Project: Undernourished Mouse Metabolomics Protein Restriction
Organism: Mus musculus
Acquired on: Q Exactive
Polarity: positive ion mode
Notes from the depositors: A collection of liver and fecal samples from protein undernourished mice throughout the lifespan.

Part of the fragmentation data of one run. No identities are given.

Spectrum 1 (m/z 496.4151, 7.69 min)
57.0719	3
60.0828	16
71.0751	4
71.0877	3
86.0990	45
98.9872	3
104.1102	100
125.0037	22
184.0790	91
478.3429	9

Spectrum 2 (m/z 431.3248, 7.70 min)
55.0562	17
57.0718	14
60.0464	57
69.0720	17
81.0723	11
83.0880	14
88.0418	12
95.0883	9
97.1041	13
106.0533	80
116.0378	47
145.0652	100
163.0761	10
280.2725	14
298.2834	40
326.2787	74
395.3015	12
413.3120	52

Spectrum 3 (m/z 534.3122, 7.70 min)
60.0828	6
67.0565	3
71.0752	3
81.0724	4
83.1141	2
86.0992	21
104.1102	100
233.2159	3
475.2361	26
499.7344	3
534.3139	23

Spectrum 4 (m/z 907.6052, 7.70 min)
57.0720	16
62.0621	35
71.0878	18
81.0722	6
95.0889	9
282.2875	10
313.2830	100
393.2535	7
429.0848	7
436.2951	56
454.3070	77

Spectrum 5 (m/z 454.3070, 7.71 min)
57.0355	4
57.0719	24
62.0621	31
67.0564	3
69.0721	3
71.0877	14
81.0725	5
83.0881	3
85.1037	7
95.0885	7
98.9871	5
109.1046	3
155.0148	5
282.2881	8
313.2831	100
393.2522	7
436.2953	7
454.3066	4

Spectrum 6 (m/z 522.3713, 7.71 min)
60.0829	5
71.0750	2
86.0990	34
125.0038	17
165.0957	2
184.0790	100
441.3487	3
522.3701	3

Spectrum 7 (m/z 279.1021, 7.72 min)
67.0559	2
81.0724	2
85.9931	1
93.0004	2
95.0520	2
95.0883	2
121.0326	2
149.0280	23
162.0946	2
173.0571	4
201.0526	26
219.0637	33
279.1016	100

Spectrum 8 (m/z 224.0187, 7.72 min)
56.9442	27
58.0671	20
60.0828	9
72.9393	20
79.0566	37
91.0570	26
93.0727	100
97.9718	32
113.9672	98
119.0529	11
121.0685	31
131.9785	24
141.9629	47
155.9802	13
159.9741	49
165.0598	48
177.9620	8
200.9784	12

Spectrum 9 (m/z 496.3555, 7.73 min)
57.0719	3
60.0829	16
71.0751	5
86.0991	46
98.9874	2
104.1102	100
125.0038	22
184.0790	86
478.3450	9
496.3549	41

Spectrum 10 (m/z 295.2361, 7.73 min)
53.0405	12
55.0562	18
67.0564	34
69.0721	34
79.0566	24
81.0360	50
81.0724	34
83.0516	14
91.0570	14
93.0728	27
95.0521	30
95.0885	15
105.0732	18
107.0889	18
133.1053	12
151.1164	26
161.1373	13
277.2244	100

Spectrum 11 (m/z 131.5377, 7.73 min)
69.0720	6
72.0830	2
79.0012	7
86.0991	100
87.0067	5
88.0069	83
97.0126	39
115.9678	9
116.9756	6

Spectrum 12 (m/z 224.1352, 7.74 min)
56.9442	20
58.0671	14
60.0827	10
72.9393	18
79.0567	20
91.0570	17
93.0728	71
97.9718	22
113.9673	88
119.0526	8
121.0686	24
131.9785	19
141.9631	51
155.9796	11
159.9741	54
165.0598	42
200.9785	11
224.1349	100

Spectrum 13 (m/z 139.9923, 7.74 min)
55.0310	7
57.9368	24
58.0672	64
69.0722	5
70.0674	11
83.0630	19
116.9756	100

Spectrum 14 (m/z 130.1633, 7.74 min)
57.0719	9
74.0260	5
74.0987	11
78.0012	22
84.0833	2
86.0088	6
87.0067	96
88.1148	47
96.0121	6
112.9704	2
113.9672	16
130.1631	100

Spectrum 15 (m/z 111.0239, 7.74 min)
70.0674	34
74.0283	4
79.0010	7
87.0067	5
88.0070	100
93.0480	5
97.0126	69

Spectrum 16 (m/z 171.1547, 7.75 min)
55.0562	20
72.0466	94
83.0881	26
89.0736	91
171.1544	100

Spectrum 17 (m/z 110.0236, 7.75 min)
78.0011	26
87.0067	100
96.0122	7

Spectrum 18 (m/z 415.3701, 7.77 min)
81.0723	3
91.0572	2
95.0885	3
96.9247	10
107.0886	2
119.0898	2
135.0846	100
149.1007	3
165.0963	3
175.1169	3
415.3697	12

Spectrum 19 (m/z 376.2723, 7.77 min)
95.0884	7
107.0524	5
109.1046	3
122.0761	8
123.0843	10
135.0845	4
150.0721	18
151.0800	100
152.0880	6
164.0883	3
173.1015	6
177.0962	3
187.1176	8
189.0969	6
191.1124	17
330.2657	7
358.2602	12
376.2719	72

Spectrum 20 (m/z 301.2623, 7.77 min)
67.0565	14
81.0723	20
83.0881	14
93.0727	13
95.0883	24
107.0890	23
109.1044	17
119.0890	14
121.1048	17
133.1054	14
135.1210	24
147.1215	25
149.1369	15
161.1372	16
173.1382	14
187.1534	14
283.2506	100
301.2614	73

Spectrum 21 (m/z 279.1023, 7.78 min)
57.0719	16
67.0561	3
81.0722	4
95.0883	3
121.0318	2
149.0279	100
173.0566	5
201.0526	29
205.0915	2
219.0638	36
279.1017	98

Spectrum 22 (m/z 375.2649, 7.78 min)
55.0563	8
69.0720	11
81.0723	14
95.0884	17
107.0885	8
123.0841	11
135.0841	10
149.1007	11
151.0801	100
177.0963	33
185.1018	14
189.0970	17
191.1125	42
203.1129	7
205.1282	21
231.1448	8
357.2535	16
375.2653	7

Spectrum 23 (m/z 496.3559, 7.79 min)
57.0719	50
69.0721	22
71.0877	36
81.0724	27
83.0881	15
85.1038	20
95.0885	38
98.9871	21
104.1102	33
123.1204	13
125.0040	13
135.0845	13
149.1010	18
184.0790	27
225.2285	21
299.2672	100
317.2787	24
496.3565	14

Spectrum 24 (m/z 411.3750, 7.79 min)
55.0562	2
67.0564	4
69.0720	6
79.0567	2
81.0724	12
93.0728	4
95.0885	12
105.0732	2
109.1050	7
121.1049	5
123.1205	3
149.1008	100
189.1331	2
411.3741	3

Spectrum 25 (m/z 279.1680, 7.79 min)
57.0719	10
121.0322	4
149.0280	100
173.0566	3
201.0526	12
205.0922	3
219.0637	19

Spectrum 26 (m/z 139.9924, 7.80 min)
55.0311	5
57.9369	31
58.0672	62
69.0720	8
70.0673	8
72.0831	10
83.0630	17
116.9756	100
123.0957	6
139.9914	7

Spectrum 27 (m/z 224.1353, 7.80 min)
56.9442	16
58.0672	14
60.0827	7
72.9394	17
79.0567	21
91.0571	20
93.0728	64
97.9719	22
113.9673	96
119.0527	8
121.0687	26
131.9784	18
141.9631	46
155.9798	10
159.9742	67
165.0598	34
200.9792	9
224.1350	100

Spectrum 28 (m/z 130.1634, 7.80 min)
55.0565	1
57.0718	9
70.0672	2
74.0260	4
74.0987	12
78.0011	10
84.0835	3
85.0674	2
86.0990	2
87.0067	33
88.1148	40
96.0123	2
99.8890	1
112.9692	1
113.9673	7
130.1631	100

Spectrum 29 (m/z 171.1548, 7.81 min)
55.0562	19
70.0965	3
72.0467	99
83.0880	26
89.0737	87
133.8672	3
143.9527	3
171.1545	100

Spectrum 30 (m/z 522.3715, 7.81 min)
55.0562	3
60.0828	15
67.0563	2
69.0720	3
71.0752	4
81.0724	2
86.0991	50
98.9868	4
104.1102	100
125.0036	28
149.1008	4
184.0791	91
264.7532	2
300.1143	2
504.3589	8
522.3716	30
